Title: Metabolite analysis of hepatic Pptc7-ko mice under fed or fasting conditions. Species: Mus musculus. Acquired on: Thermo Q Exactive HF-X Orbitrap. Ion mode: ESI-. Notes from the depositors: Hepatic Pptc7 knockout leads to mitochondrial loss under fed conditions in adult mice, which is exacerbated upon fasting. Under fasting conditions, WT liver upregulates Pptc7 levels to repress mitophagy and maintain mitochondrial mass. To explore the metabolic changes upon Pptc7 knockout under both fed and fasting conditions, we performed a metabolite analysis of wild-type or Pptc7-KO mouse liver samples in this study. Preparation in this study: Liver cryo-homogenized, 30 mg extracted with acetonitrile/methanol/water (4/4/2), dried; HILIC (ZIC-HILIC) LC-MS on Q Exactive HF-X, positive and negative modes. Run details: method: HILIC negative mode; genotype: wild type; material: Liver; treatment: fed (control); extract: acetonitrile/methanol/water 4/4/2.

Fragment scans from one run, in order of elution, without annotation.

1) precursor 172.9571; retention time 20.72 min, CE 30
**very strong (over 50%)** 154.947
**medium (5 to 20%)** 172.957

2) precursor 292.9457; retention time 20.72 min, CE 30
**very strong (over 50%)** 274.881
**strong (20 to 50%)** 232.924

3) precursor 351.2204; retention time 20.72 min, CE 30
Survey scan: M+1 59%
**very strong (over 50%)** 255.233, 274.881
**strong (20 to 50%)** 116.928, 292.891, 314.874
**medium (5 to 20%)** 95.982, 186.955, 237.866, 300.057, 332.843, 348.101

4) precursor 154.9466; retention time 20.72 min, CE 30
**very strong (over 50%)** 59.013
**medium (5 to 20%)** 154.946

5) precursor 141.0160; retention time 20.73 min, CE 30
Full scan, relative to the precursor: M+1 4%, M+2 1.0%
**very strong (over 50%)** 59.013
**strong (20 to 50%)** 88.144, 98.614, 107.279, 119.287, 121.110, 125.432
**medium (5 to 20%)** 50.443, 56.748, 69.547, 84.026, 97.249

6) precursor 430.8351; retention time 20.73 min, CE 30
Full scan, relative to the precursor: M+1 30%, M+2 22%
**very strong (over 50%)** 412.825

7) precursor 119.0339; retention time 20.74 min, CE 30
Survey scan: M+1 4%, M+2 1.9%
**very strong (over 50%)** 56.206, 58.607, 60.512, 60.591, 60.709, 69.944, 74.887, 78.538, 81.230, 81.566

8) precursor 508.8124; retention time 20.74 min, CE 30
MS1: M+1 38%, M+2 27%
**very strong (over 50%)** 508.813
**strong (20 to 50%)** 490.802
**weak (up to 5%)** 412.824

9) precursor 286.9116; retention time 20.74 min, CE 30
**very strong (over 50%)** 232.924

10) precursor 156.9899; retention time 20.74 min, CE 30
**very strong (over 50%)** 59.013
**medium (5 to 20%)** 61.017

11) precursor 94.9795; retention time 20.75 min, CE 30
**very strong (over 50%)** 76.969
**strong (20 to 50%)** 94.980

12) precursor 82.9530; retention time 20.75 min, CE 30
**very strong (over 50%)** 82.953
**weak (up to 5%)** 66.958

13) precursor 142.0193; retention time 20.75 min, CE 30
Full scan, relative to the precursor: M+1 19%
**very strong (over 50%)** 59.013, 60.016

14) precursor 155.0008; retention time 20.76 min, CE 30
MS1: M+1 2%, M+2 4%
**very strong (over 50%)** 59.013

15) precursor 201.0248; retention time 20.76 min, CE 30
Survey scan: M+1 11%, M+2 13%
**very strong (over 50%)** 59.013
**strong (20 to 50%)** 201.025
**medium (5 to 20%)** 157.035
**weak (up to 5%)** 159.014

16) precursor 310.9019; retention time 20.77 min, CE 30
**very strong (over 50%)** 274.881, 292.891

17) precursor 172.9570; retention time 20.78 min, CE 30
**very strong (over 50%)** 154.947
**medium (5 to 20%)** 172.957

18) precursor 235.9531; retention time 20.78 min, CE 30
**very strong (over 50%)** 61.987

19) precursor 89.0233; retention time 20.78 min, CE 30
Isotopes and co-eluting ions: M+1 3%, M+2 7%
**very strong (over 50%)** 89.023
**weak (up to 5%)** 60.992, 71.013, 83.909

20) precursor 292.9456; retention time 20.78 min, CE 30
**very strong (over 50%)** 274.881
**strong (20 to 50%)** 232.924

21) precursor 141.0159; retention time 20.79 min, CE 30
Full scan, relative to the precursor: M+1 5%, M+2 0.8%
**very strong (over 50%)** 59.013
**medium (5 to 20%)** 52.776, 52.826, 81.415, 122.989

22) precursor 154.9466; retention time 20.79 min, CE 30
**very strong (over 50%)** 59.013
**medium (5 to 20%)** 154.946

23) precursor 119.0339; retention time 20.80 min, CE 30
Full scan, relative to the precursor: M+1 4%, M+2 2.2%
**very strong (over 50%)** 52.332, 57.424, 61.987, 64.057, 83.426, 108.260, 110.447

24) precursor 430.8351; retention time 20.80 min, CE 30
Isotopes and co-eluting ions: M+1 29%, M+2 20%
**very strong (over 50%)** 412.825

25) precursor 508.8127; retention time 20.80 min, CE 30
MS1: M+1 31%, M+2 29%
**very strong (over 50%)** 508.812
**strong (20 to 50%)** 490.802
**weak (up to 5%)** 412.824

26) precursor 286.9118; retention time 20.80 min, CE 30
**very strong (over 50%)** 232.924

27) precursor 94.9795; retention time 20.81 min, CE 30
**very strong (over 50%)** 76.969
**strong (20 to 50%)** 94.980

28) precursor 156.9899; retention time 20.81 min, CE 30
**very strong (over 50%)** 59.013
**medium (5 to 20%)** 61.017

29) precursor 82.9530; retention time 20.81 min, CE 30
**very strong (over 50%)** 82.953
**weak (up to 5%)** 66.958

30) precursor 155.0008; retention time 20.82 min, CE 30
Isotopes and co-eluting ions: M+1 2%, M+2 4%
**very strong (over 50%)** 59.013

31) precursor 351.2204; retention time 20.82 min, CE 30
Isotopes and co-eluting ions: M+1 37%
**very strong (over 50%)** 255.233
**strong (20 to 50%)** 116.927, 274.881, 292.891
**medium (5 to 20%)** 294.889, 314.873, 332.845
**weak (up to 5%)** 61.987, 99.935, 332.870

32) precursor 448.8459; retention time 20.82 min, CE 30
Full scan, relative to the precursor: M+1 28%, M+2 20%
**very strong (over 50%)** 412.825

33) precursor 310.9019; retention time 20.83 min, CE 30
**very strong (over 50%)** 274.881, 292.891

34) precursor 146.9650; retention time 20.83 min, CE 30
**very strong (over 50%)** 61.987
**medium (5 to 20%)** 73.232, 85.880, 100.028, 124.299, 133.585, 143.380

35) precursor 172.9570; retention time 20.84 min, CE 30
**very strong (over 50%)** 154.947
**medium (5 to 20%)** 172.957

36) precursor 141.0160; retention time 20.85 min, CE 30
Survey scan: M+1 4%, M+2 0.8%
**very strong (over 50%)** 59.013
**medium (5 to 20%)** 50.531, 51.680, 59.690, 60.967, 86.759, 102.364, 126.865

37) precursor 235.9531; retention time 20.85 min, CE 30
**very strong (over 50%)** 61.987
**weak (up to 5%)** 217.909

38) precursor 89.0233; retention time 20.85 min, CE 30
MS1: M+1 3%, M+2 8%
**very strong (over 50%)** 89.023
**weak (up to 5%)** 53.976, 71.013

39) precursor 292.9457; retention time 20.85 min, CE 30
**very strong (over 50%)** 274.881
**strong (20 to 50%)** 232.924

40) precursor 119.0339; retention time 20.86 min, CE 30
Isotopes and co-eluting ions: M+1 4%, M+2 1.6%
**very strong (over 50%)** 54.206, 54.443, 58.146, 60.492, 61.987, 62.706, 65.224, 94.028

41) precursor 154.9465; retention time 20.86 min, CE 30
**very strong (over 50%)** 59.013
**medium (5 to 20%)** 154.946

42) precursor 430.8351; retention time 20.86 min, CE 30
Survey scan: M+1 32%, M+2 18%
**very strong (over 50%)** 412.825

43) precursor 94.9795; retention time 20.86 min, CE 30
**very strong (over 50%)** 76.969
**strong (20 to 50%)** 94.980

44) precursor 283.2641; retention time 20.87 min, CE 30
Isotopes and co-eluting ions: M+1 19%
**very strong (over 50%)** 283.264
**weak (up to 5%)** 201.025

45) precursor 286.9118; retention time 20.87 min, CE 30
**very strong (over 50%)** 232.924

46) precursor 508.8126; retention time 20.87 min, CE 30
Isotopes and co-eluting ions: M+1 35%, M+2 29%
**very strong (over 50%)** 508.813
**strong (20 to 50%)** 490.802
**weak (up to 5%)** 412.825

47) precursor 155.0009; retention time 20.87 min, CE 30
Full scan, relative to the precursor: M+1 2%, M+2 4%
**very strong (over 50%)** 59.013

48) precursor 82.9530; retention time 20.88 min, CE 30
**very strong (over 50%)** 82.953
**weak (up to 5%)** 66.958

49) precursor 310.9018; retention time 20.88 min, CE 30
**very strong (over 50%)** 274.881, 292.891

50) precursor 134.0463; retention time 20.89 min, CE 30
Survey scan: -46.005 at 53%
**very strong (over 50%)** 134.046
**medium (5 to 20%)** 107.035
**weak (up to 5%)** 102.114, 130.114

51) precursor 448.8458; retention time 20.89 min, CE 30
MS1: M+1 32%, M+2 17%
**very strong (over 50%)** 412.825

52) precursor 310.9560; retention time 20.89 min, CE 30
**very strong (over 50%)** 274.881, 292.891
**weak (up to 5%)** 232.924

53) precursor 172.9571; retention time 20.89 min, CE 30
**very strong (over 50%)** 154.946
**medium (5 to 20%)** 172.957

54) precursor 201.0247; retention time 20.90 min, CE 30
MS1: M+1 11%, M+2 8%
**very strong (over 50%)** 59.013
**strong (20 to 50%)** 201.025
**medium (5 to 20%)** 157.035
**weak (up to 5%)** 159.014

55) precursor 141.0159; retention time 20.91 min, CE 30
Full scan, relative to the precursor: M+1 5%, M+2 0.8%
**very strong (over 50%)** 59.013
**strong (20 to 50%)** 84.298
**medium (5 to 20%)** 51.837, 71.826, 117.044, 129.084

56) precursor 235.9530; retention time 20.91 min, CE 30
**very strong (over 50%)** 61.987

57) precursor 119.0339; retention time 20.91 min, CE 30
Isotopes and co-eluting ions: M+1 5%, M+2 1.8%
**very strong (over 50%)** 50.185, 53.208, 72.620, 78.823, 79.341, 95.181, 95.417

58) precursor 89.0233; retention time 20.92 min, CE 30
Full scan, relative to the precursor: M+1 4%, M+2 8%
**very strong (over 50%)** 89.023
**weak (up to 5%)** 51.338, 52.725, 55.558, 61.921, 71.013

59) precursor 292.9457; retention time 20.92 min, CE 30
**very strong (over 50%)** 274.881
**strong (20 to 50%)** 232.924

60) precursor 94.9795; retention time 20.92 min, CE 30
**very strong (over 50%)** 76.969
**strong (20 to 50%)** 94.980
